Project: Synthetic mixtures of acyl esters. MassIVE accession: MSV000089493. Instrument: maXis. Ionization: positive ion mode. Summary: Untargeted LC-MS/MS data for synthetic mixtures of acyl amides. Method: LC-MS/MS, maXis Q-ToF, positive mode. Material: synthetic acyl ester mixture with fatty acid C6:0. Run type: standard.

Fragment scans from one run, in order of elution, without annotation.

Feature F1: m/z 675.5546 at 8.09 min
303.2290:5 393.2987:23 394.3021:6 419.3140:22 420.3123:5 557.4545:20 558.4557:4 559.4715:14 560.4752:5 589.5112:4 673.5374:75 675.5532:100

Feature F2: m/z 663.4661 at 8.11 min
247.2412:5 255.2390:6 265.2537:6 549.4484:47 550.4446:10 660.5575:28 661.4481:8 661.5554:13 663.4678:100

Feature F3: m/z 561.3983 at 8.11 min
197.0839:3 558.5009:5 559.3421:5 559.3718:5 559.4363:3 561.3972:100

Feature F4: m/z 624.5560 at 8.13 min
163.1464:5 265.2517:5 282.2788:8 366.2753:9 393.9782:4 416.9788:4 455.9868:4 475.9897:6 540.0073:9 621.4413:11 621.4974:55 622.0314:100 622.5021:15 623.0293:21

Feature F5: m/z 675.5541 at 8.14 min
393.2995:50 394.3046:13 419.3128:5 557.4543:6 589.5212:5 673.5405:22 675.5510:100

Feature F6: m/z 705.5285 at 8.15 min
251.1214:8 321.2116:7 337.2336:7 351.2492:13 409.2995:6 501.4732:6 586.4884:7 592.4706:7 617.5526:12 618.5551:6 661.5497:7 702.5747:13 703.5853:100 705.5281:99

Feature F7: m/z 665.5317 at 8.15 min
168.0777:2 265.2545:2 268.2652:3 352.3596:2 495.2705:2 549.3231:2 549.4511:46 550.4515:15 551.4534:5 553.4189:2 662.5429:18 663.4650:33 663.5389:10 665.5327:100

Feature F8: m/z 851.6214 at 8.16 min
195.1008:3 619.4567:8 620.4517:4 735.5370:23 736.5447:13 737.5515:12 738.5611:3 849.6683:3 849.7179:5 851.6236:100

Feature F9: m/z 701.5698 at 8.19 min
251.1248:4 303.2325:3 305.2465:1 419.3146:19 420.3205:5 421.3286:18 422.3321:5 423.3492:1 477.3922:1 585.4861:24 586.4950:8 587.4922:3 591.4584:3 701.5691:100

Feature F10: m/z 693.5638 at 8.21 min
691.3855:2 691.5451:42 693.5627:100

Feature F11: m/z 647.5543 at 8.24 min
181.0863:1 321.2385:2 323.2565:28 324.2591:9 347.2932:3 530.4526:2 605.5223:2 644.6094:2 645.4356:1 645.5429:10 647.5566:100

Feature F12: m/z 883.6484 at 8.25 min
619.4982:4 620.4885:3 880.4282:4 881.6193:3 883.6479:100

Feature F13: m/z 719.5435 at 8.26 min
717.5989:100 719.5457:57

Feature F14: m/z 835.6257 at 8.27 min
481.4275:8 482.4303:3 719.4683:2 719.5416:15 720.5455:7 721.5515:2 832.6719:8 833.6021:3 833.6817:4 835.6259:100

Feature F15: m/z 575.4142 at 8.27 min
573.3450:3 573.3983:5 575.4108:100

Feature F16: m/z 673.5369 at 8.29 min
379.2822:35 380.2861:7 381.2898:2 557.4535:7 558.4523:1 673.5361:100

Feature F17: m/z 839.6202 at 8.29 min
836.4042:1 836.6231:1 836.6821:1 836.9028:1 837.6370:2 839.6205:100

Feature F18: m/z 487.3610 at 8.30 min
485.3503:5 487.3606:100

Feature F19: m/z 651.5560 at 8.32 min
254.2502:7 309.2036:9 310.2082:7 310.3108:4 323.2192:12 324.2260:6 531.4401:7 532.4460:24 533.4462:6 648.5244:100 649.4477:21 649.5296:51

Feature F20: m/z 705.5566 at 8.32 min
309.2086:15 363.2473:100 364.2583:39 521.3804:28 535.3929:20 589.4542:29 703.5809:56

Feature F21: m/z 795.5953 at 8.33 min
792.6068:1 793.6147:1 795.5959:100

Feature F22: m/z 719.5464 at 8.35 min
323.2134:5 391.2620:5 391.2870:6 489.3965:5 603.4523:11 603.4976:13 604.4575:5 607.4915:9 717.4897:6 717.6003:79 719.5535:100

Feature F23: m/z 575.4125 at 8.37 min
291.1123:2 573.4159:2 575.4119:100

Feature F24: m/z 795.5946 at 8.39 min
791.8679:3 792.6047:5 792.8561:2 793.6179:5 795.5955:100

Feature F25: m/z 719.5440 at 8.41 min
323.2172:7 351.2499:7 409.2916:10 603.4499:6 631.5595:12 717.5995:100 719.5465:57

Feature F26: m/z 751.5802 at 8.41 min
748.5802:46 749.5004:12 749.5922:100

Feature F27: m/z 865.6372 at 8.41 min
633.4752:8 634.4695:4 749.5507:27 750.5602:9 751.5661:4 863.6439:3 865.6367:100

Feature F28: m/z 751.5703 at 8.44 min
263.2390:3 748.5745:27 749.5869:24 751.5684:100

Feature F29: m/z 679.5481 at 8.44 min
310.3100:5 321.1388:3 324.3280:12 325.3247:3 328.3255:3 393.2965:15 394.3030:10 563.4642:53 564.4665:19 564.5310:3 676.5555:23 677.4808:24 677.5409:16 679.5486:100

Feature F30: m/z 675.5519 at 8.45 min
324.3226:2 338.3454:3 343.1603:2 393.2982:74 394.3031:21 559.4642:3 563.4677:19 673.5426:8 675.5533:100
